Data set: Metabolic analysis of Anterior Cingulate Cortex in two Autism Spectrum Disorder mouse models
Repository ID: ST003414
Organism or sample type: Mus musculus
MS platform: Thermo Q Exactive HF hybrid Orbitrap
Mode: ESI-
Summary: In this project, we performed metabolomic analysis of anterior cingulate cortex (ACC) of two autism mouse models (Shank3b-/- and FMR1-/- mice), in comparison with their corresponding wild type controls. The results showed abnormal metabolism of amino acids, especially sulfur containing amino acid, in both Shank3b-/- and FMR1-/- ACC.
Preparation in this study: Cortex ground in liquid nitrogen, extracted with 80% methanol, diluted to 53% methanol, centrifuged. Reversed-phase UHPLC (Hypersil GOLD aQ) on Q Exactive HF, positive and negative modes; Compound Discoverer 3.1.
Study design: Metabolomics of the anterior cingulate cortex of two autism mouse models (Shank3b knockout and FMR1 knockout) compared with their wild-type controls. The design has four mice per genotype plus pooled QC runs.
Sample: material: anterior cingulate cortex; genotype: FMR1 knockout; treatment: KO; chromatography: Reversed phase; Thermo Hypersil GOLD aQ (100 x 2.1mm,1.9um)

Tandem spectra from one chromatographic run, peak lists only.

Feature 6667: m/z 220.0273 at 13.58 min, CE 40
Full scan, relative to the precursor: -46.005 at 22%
strong (>30%): 220.0272
medium (5-30%): 89.0026 143.9256
weak (<5%): 88.0059 202.0160 118.9257 202.8520 87.0069 176.0207 86.0102

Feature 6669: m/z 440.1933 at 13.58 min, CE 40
strong (>30%): 116.9286 440.1919 302.2837 126.9310 115.9207 208.9297 301.1596 144.9410 158.9204
medium (5-30%): 297.2816

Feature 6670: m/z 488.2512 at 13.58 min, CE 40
strong (>30%): 488.2483 431.0721 121.9635 126.9164

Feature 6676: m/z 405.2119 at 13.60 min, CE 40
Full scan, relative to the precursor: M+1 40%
strong (>30%): 302.2957 405.2132
medium (5-30%): 91.8841 316.2361 377.6640

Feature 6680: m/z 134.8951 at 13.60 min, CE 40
strong (>30%): 134.8951
medium (5-30%): 99.9262
weak (<5%): 117.9193 120.9771

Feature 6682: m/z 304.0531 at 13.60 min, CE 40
strong (>30%): 174.0246 286.0423 173.0273 302.2935 287.0364
medium (5-30%): 304.0505 130.0173 54.8916 115.8825

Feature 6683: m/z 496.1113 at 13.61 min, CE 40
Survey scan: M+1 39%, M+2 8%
strong (>30%): 200.8602 99.9263
medium (5-30%): 302.2986 299.2531 170.8774 272.0692 209.0022 168.0968

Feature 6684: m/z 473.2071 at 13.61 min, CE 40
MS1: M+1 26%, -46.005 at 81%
strong (>30%): 302.2823 297.1545 308.1886 95.9427 172.9516 340.2023 350.1068

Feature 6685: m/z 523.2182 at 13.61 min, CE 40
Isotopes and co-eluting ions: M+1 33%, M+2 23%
strong (>30%): 505.2011 292.3086 491.1913 182.9294 116.9292 63.9524

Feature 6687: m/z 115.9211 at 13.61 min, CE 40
strong (>30%): 115.9210 99.9261
weak (<5%): 100.9262

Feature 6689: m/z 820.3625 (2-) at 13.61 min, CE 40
strong (>30%): 290.0887 302.3131 745.5588 1059.5234 302.2734
medium (5-30%): 1350.6205 1351.6381 1507.5736 675.3259 718.7557

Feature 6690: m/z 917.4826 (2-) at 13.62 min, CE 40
strong (>30%): 917.4785 290.0879
medium (5-30%): 1545.8765 1544.8732 1489.5383 405.0229 1134.2600 184.0103 794.5909 153.5372

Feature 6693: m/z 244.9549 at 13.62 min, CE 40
strong (>30%): 142.9253 244.9554
medium (5-30%): 143.9251
weak (<5%): 59.0139 67.9500

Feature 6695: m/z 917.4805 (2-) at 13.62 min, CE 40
strong (>30%): 917.4811 302.2928
medium (5-30%): 290.0909 150.0569 1544.8544 244.5088 178.4192

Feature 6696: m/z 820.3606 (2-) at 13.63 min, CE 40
strong (>30%): 290.0881 1059.5375 302.2917
medium (5-30%): 746.5567 1060.5200 289.2602 255.2338 1237.6273 833.2164 440.9123

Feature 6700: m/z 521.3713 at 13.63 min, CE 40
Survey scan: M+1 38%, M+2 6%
strong (>30%): 199.1711
weak (<5%): 101.1374 287.2586 114.0056 172.9500 406.4798 141.9256

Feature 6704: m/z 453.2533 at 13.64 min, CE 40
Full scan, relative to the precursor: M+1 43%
strong (>30%): 59.0140 63.1323 114.1773 83.7736 100.7276 173.6991 73.9372 70.7679 192.8570

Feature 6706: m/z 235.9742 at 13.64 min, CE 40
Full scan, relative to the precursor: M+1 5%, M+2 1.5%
strong (>30%): 59.0140
medium (5-30%): 191.9842 235.9741
weak (<5%): 208.9517 60.0173

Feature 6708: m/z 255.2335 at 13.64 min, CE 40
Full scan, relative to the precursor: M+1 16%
strong (>30%): 255.2336
weak (<5%): 59.0139

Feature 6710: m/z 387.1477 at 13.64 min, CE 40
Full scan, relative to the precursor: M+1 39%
strong (>30%): 116.9290 387.1477 343.1408
medium (5-30%): 79.8930 172.9527 81.9328 50.9875 74.0799 73.0297

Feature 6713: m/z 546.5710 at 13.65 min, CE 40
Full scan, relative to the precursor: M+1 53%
strong (>30%): 302.2829 221.8121 179.9658 153.1400 60.0111 136.9865 91.0529

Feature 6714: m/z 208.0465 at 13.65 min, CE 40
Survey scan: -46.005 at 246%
strong (>30%): 59.0141 178.9115
medium (5-30%): 74.7899 140.2101 82.7055 101.6889 140.8177

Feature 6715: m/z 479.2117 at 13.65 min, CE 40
strong (>30%): 479.2100 116.9289
medium (5-30%): 380.4234 97.9337 86.8655

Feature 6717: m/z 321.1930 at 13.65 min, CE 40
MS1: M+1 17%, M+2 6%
strong (>30%): 321.1928 303.1822 76.9703
medium (5-30%): 94.9810 150.9893 305.1614 287.1511
weak (<5%): 134.9942 152.9686 74.9910

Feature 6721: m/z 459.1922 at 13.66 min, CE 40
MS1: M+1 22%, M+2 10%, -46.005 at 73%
strong (>30%): 154.9479
medium (5-30%): 302.2907 399.1691 172.9587 333.4111 256.1975 413.4325 415.9131 181.1592 401.1991

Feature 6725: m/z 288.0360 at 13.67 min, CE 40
strong (>30%): 288.0354
medium (5-30%): 142.9250 173.1486 219.0984 92.8815

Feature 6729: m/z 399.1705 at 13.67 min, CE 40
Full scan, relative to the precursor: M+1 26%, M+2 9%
strong (>30%): 154.9479
medium (5-30%): 399.1705 172.9581
weak (<5%): 381.1603 363.1502 154.9847 365.1281 99.9262 383.1396

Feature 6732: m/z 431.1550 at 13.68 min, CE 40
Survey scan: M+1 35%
strong (>30%): 116.9292 160.9366 142.9259 246.8525
medium (5-30%): 85.1187 149.1204

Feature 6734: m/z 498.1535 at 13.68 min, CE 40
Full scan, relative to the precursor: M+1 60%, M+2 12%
strong (>30%): 456.1422 438.1324
medium (5-30%): 414.1317 396.1215

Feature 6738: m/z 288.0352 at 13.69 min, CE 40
strong (>30%): 288.0362
medium (5-30%): 142.9256 64.6120 171.3411 53.5515 93.9427 51.8645

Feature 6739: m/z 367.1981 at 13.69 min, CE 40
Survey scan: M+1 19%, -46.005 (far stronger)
strong (>30%): 142.9251 116.9286 206.2620 86.0997

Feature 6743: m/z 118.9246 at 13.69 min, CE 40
strong (>30%): 118.9246
weak (<5%): 101.9242 99.9261 98.0453

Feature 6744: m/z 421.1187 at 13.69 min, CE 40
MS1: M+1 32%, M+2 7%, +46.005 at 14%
strong (>30%): 421.1183
medium (5-30%): 237.8703 251.9233 233.9114 99.9260 234.9198 236.8617 406.0953 261.9412 173.1429

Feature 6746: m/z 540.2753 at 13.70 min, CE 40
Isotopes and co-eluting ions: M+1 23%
strong (>30%): 78.9596 302.2790 540.2679 54.9631 229.8705 56.9861 492.9006 247.2420 293.9955 114.8766

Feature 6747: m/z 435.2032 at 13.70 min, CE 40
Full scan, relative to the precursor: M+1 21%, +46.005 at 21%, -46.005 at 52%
strong (>30%): 435.2006 102.0692 412.6908 149.9709 149.1969

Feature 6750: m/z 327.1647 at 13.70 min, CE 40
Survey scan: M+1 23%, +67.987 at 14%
strong (>30%): 327.1638 199.0081
medium (5-30%): 302.3022 186.0001 80.9964 50.0459 82.0171

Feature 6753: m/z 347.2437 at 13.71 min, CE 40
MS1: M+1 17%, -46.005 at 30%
strong (>30%): 302.2799 142.9256 300.1975 314.1869 186.9337 80.9646 251.8370 147.1795 117.0720

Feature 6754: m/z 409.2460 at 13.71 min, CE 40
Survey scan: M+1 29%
strong (>30%): 59.0141 302.3061 258.2332 63.0714

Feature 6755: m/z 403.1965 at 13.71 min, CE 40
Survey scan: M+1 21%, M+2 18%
strong (>30%): 302.2901 321.1921
medium (5-30%): 76.9703 283.3379 403.1942 381.1493 73.0744 268.1050

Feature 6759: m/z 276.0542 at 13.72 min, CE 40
strong (>30%): 131.0140 130.0178 276.0547 144.0334 145.0302
medium (5-30%): 143.9256 232.0486 243.8521 261.8624 132.0129

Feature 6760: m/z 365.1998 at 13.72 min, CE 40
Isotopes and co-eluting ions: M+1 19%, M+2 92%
strong (>30%): 120.9771 116.9290
medium (5-30%): 365.1988 302.2928 65.9710

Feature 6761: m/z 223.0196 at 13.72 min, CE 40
strong (>30%): 223.0223
medium (5-30%): 89.0028 99.9258 179.0122

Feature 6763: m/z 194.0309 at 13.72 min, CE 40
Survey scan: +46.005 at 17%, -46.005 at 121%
strong (>30%): 59.0138 130.0178 101.1365

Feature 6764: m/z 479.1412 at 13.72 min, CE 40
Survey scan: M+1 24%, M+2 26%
strong (>30%): 302.2841 479.1417 234.9852

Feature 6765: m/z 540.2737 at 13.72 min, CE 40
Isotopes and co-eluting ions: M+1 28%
strong (>30%): 540.2739 302.2928 294.2557 72.9638 371.3245 84.0504

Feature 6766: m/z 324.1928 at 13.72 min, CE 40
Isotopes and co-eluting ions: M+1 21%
strong (>30%): 306.1590 324.1961 302.2931
medium (5-30%): 76.9704 78.9673 208.9138 207.2200 154.9673 244.9042

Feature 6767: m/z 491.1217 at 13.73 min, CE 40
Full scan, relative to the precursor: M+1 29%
strong (>30%): 491.1262 89.1089 321.9273 138.4458 186.2620

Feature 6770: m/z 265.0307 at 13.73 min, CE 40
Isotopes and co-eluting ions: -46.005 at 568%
strong (>30%): 133.0096 96.9604
medium (5-30%): 265.0325 131.0143 221.0246 142.9260 247.0212

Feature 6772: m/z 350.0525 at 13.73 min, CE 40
strong (>30%): 302.2760 302.3183 211.7143 118.7751 53.3675
medium (5-30%): 91.5347

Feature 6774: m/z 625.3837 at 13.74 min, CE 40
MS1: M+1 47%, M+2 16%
strong (>30%): 381.1604
medium (5-30%): 363.1498 625.3813 365.1270 522.1020 500.4862 210.9579 98.9404

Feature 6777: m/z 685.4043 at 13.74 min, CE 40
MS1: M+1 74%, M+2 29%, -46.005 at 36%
strong (>30%): 381.1627 625.3768 78.9592 363.1536 149.1312 113.1129 278.9125 62.9406 650.6590 221.1847

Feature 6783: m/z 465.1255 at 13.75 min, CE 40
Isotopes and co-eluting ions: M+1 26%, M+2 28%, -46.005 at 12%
strong (>30%): 465.1252 116.9290 421.1187 251.9209
medium (5-30%): 237.1590 64.0048 169.1101 79.0785

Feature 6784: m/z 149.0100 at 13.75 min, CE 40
strong (>30%): 149.0100
medium (5-30%): 74.9911 93.0015 130.0174

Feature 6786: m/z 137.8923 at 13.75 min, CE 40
strong (>30%): 137.8919
medium (5-30%): 101.1432 104.9752 55.4186 118.2226 59.0611

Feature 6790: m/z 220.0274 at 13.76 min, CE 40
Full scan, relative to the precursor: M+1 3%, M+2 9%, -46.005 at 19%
strong (>30%): 220.0272
medium (5-30%): 89.0028 88.0061 143.9258
weak (<5%): 117.9287 176.0193 202.8523 87.0066 202.9801 182.0784

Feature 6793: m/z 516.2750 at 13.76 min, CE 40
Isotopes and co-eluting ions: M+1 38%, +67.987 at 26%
strong (>30%): 516.2699 115.0402 202.9846 172.9667 221.8293 172.8152 342.0431

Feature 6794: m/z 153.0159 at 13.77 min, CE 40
strong (>30%): 133.0097
medium (5-30%): 153.0166 65.3918
weak (<5%): 70.0731

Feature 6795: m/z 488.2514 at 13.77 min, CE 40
strong (>30%): 488.2520 302.2917 130.0168 87.0546 130.0412 230.8197 54.9784

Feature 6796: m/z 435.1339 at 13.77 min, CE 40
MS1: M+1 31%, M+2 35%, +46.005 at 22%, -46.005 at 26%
strong (>30%): 435.1335 302.3000 225.9909

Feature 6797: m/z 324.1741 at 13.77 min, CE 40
strong (>30%): 306.1584
medium (5-30%): 288.1511 302.2871 77.9699 76.9704 78.9671 80.9683 77.0972

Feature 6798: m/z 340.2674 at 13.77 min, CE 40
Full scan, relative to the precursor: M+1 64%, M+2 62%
strong (>30%): 112.4720 108.9971 123.5848 78.8404 82.7823

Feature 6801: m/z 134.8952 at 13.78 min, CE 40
strong (>30%): 134.8950
medium (5-30%): 99.9261
weak (<5%): 117.9192

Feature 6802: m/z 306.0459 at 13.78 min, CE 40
strong (>30%): 175.0210 288.0361 174.0246 306.0466
medium (5-30%): 131.0140 302.2905 130.0178 244.0271 290.0070 289.0308

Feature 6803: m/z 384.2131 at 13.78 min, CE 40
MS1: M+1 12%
strong (>30%): 59.0140
medium (5-30%): 302.2766 60.0174 302.3162 235.9728 324.1932 92.9455 112.1539
weak (<5%): 78.0186

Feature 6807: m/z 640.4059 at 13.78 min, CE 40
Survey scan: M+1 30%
strong (>30%): 640.3990 302.2747 302.3093 525.3718 96.0092 285.7015 51.9962

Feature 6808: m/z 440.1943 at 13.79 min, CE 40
strong (>30%): 116.9287 144.9406 101.1378 302.2795 388.9260 62.9090 436.9321 202.9810

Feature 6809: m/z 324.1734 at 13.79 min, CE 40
strong (>30%): 306.1582
medium (5-30%): 78.9672 76.9704 143.9255 59.9119

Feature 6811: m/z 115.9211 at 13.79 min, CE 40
strong (>30%): 115.9210 99.9261
weak (<5%): 100.9262

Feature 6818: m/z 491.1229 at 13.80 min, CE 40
strong (>30%): 491.1232 172.9439 449.1994 73.0691

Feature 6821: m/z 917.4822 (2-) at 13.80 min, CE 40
strong (>30%): 917.4807
medium (5-30%): 290.0891 1544.8575 1545.8741 126.0562 627.1440
weak (<5%): 259.5946

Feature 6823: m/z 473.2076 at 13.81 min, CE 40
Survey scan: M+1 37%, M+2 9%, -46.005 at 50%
strong (>30%): 80.9652 219.9138 324.7856 396.2092

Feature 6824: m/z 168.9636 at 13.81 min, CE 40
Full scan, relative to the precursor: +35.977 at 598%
strong (>30%): 154.9482 168.9633
medium (5-30%): 138.9532 55.4271 154.7601 157.5552 166.4636 51.1545 50.8459 83.5232

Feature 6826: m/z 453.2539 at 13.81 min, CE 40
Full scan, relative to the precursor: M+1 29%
strong (>30%): 302.2847 59.0141 72.9653 161.9072
medium (5-30%): 59.9596

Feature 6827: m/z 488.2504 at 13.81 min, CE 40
strong (>30%): 488.2518 130.0180 302.2890 131.0141 101.1400 299.8261

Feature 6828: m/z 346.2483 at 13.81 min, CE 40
strong (>30%): 302.2974 142.9253 346.2476 78.0372 69.9851
medium (5-30%): 154.0308

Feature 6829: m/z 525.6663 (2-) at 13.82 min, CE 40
strong (>30%): 78.9593
medium (5-30%): 134.0478 302.2941 507.2088 622.3911 273.7722 94.7524 138.4606 74.0923 474.3615

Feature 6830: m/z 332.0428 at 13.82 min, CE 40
strong (>30%): 302.2800 142.9251 332.0404 314.0317 279.0700 302.3139

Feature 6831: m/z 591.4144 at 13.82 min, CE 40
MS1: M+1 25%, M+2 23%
strong (>30%): 302.2964 208.9111 440.8490 55.9433 151.9649 65.0665 260.0846 167.9052 101.1393

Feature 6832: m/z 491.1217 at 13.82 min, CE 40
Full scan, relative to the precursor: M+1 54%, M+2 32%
strong (>30%): 491.1237
medium (5-30%): 165.0273 192.8667 327.7858 230.8620

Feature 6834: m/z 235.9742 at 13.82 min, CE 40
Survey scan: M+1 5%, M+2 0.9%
strong (>30%): 59.0140
medium (5-30%): 191.9845
weak (<5%): 235.9743 208.9506 60.0175

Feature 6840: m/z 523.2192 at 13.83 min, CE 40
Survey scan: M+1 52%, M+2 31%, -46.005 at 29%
strong (>30%): 302.2957 505.2019 93.8991 182.9097 149.1263 409.8878 80.9651

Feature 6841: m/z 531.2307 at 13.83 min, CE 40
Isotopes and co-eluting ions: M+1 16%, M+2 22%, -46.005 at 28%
strong (>30%): 302.2961 178.8539 76.3157 74.8674 66.3027

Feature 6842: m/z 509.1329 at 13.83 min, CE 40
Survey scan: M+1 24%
strong (>30%): 116.9290
medium (5-30%): 278.8344 129.9039 125.9864

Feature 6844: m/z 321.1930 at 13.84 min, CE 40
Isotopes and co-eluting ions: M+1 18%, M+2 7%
strong (>30%): 321.1928 76.9703 303.1823
medium (5-30%): 150.9893 94.9809 305.1616 287.1514
weak (<5%): 134.9944 152.9687 74.9910

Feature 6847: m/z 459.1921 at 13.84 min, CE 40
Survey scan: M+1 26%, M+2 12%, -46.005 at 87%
strong (>30%): 154.9478 399.1698
medium (5-30%): 214.9138 153.0626

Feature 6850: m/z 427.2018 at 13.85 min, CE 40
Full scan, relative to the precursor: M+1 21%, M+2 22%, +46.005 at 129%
strong (>30%): 182.9798 168.9638
medium (5-30%): 302.2855 395.1749 427.1972 154.9479

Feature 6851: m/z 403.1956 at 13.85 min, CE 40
strong (>30%): 321.1938 303.1807
medium (5-30%): 76.9702 156.9444 104.1126 346.7850

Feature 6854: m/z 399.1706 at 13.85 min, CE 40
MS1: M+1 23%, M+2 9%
strong (>30%): 154.9478
medium (5-30%): 399.1703 172.9583
weak (<5%): 381.1611 383.1378 154.9782 363.1487 365.1283 154.9089 186.9740

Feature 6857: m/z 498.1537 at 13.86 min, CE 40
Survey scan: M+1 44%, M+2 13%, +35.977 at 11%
strong (>30%): 456.1418 438.1327
medium (5-30%): 414.1327 396.1229 394.1430 315.1411 300.1794 150.9898

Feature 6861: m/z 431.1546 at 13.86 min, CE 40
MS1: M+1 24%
strong (>30%): 116.9293 160.9368 142.9258 431.1504
medium (5-30%): 141.1263 129.9066 138.1293

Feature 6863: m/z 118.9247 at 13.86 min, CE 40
strong (>30%): 118.9246
weak (<5%): 101.9243 99.9259 101.9309 102.9304 80.9735

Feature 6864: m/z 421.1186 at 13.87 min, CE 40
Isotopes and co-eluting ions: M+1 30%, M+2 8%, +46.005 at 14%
strong (>30%): 421.1181
medium (5-30%): 251.9221 237.8713 236.8619 233.9117 99.9261 234.9196 261.9445 177.9029 406.0930

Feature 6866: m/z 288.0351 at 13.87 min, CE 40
strong (>30%): 288.0356
medium (5-30%): 162.2104 51.3747 71.9404 85.4220

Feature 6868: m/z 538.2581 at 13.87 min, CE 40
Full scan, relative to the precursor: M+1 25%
strong (>30%): 78.9592 302.2795 172.9558 76.9170 74.0616

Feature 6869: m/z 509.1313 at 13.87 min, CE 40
strong (>30%): 116.9289
medium (5-30%): 139.4143 84.3780 89.7264 94.3832 68.7134

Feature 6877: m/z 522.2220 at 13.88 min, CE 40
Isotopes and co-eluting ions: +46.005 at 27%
strong (>30%): 302.3038 504.2117
medium (5-30%): 507.3456 502.8242

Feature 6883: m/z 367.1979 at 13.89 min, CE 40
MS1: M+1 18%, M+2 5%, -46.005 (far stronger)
strong (>30%): 302.3040 309.1719 196.4998 70.4696 221.2950 187.5735 136.2354 76.2107 53.6591

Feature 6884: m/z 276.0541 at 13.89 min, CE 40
strong (>30%): 131.0140 130.0177 276.0550 144.0334 145.0296 232.0477
medium (5-30%): 202.2511 131.1157 132.0134 142.9255

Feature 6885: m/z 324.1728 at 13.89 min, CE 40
strong (>30%): 306.1596
medium (5-30%): 302.2950 76.9704 152.9696 78.9675 237.1701 178.9805

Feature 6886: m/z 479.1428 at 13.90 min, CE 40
strong (>30%): 302.2755 479.1415 78.9592 435.1339 116.9291 234.9879 145.9884

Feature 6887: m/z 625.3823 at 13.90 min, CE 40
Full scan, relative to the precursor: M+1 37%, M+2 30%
strong (>30%): 381.1605 363.1469
medium (5-30%): 625.3796 302.2831 365.1278 210.9571 75.0108 231.7982 246.8125 91.8651

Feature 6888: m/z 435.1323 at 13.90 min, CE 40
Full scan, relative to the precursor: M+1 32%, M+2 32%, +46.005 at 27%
strong (>30%): 435.1319
medium (5-30%): 302.9865 102.9321

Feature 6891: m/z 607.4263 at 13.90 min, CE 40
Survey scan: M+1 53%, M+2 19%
strong (>30%): 59.0141 547.3994
medium (5-30%): 302.3053 302.2693 303.1814 159.0129

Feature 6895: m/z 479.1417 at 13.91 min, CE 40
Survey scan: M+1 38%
strong (>30%): 479.1420 116.9291 121.0414 116.1579

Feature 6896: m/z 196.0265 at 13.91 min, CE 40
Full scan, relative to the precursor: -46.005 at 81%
strong (>30%): 176.0197 132.0130 59.0138 178.0166 133.0098 65.0014 159.9161

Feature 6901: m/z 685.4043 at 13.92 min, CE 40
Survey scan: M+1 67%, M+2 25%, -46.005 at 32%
strong (>30%): 381.1603 302.3055 625.3796 363.1485 594.7617
medium (5-30%): 515.9645 295.2138 293.9644 305.3067

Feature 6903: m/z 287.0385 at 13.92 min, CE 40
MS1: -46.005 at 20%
strong (>30%): 287.0385
medium (5-30%): 60.7980 114.1785 104.0905 109.6036

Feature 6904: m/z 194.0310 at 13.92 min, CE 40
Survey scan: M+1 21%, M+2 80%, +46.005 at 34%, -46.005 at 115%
strong (>30%): 59.0139 50.0450 152.9932

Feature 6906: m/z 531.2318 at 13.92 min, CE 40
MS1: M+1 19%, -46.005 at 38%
strong (>30%): 80.9734 111.0993 195.3066 63.3645

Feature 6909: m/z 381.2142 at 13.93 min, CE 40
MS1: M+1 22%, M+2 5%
strong (>30%): 59.0140
medium (5-30%): 321.1927
weak (<5%): 303.1821 76.9706

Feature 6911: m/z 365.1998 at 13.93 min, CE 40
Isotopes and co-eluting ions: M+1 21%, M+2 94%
strong (>30%): 311.1691 120.9775 183.0125
medium (5-30%): 138.9881 302.3027 365.1945 142.9253 207.7909 60.0599

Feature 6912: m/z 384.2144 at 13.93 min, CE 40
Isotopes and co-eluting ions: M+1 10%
strong (>30%): 59.0140
medium (5-30%): 302.2809 61.0183 66.0116 302.3131 234.7670 111.0028

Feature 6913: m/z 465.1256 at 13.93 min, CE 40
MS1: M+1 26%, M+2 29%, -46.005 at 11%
strong (>30%): 115.9210 116.9288 465.1251 130.9444 311.1692 421.1167 251.9233 302.2860
medium (5-30%): 343.1398 234.9201

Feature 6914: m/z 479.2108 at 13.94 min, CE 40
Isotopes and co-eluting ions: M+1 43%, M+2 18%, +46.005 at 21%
strong (>30%): 479.2102 302.2880 116.9287
medium (5-30%): 84.9762 124.9257

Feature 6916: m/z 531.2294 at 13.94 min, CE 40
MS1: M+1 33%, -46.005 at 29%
strong (>30%): 302.2982 229.9478 201.1433 55.0327 299.8135

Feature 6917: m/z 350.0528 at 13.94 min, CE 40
strong (>30%): 302.2976 218.0314 191.7784 73.0770 66.0893
medium (5-30%): 142.9280

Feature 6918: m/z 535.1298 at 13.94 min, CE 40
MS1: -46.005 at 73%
strong (>30%): 142.9254 535.1329 461.3045 163.1538 260.0968

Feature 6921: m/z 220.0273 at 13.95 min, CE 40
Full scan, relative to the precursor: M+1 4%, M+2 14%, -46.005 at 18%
strong (>30%): 220.0273
medium (5-30%): 89.0024 143.9256 88.0062
weak (<5%): 117.9287 202.0175 202.8522 119.9250 87.0064
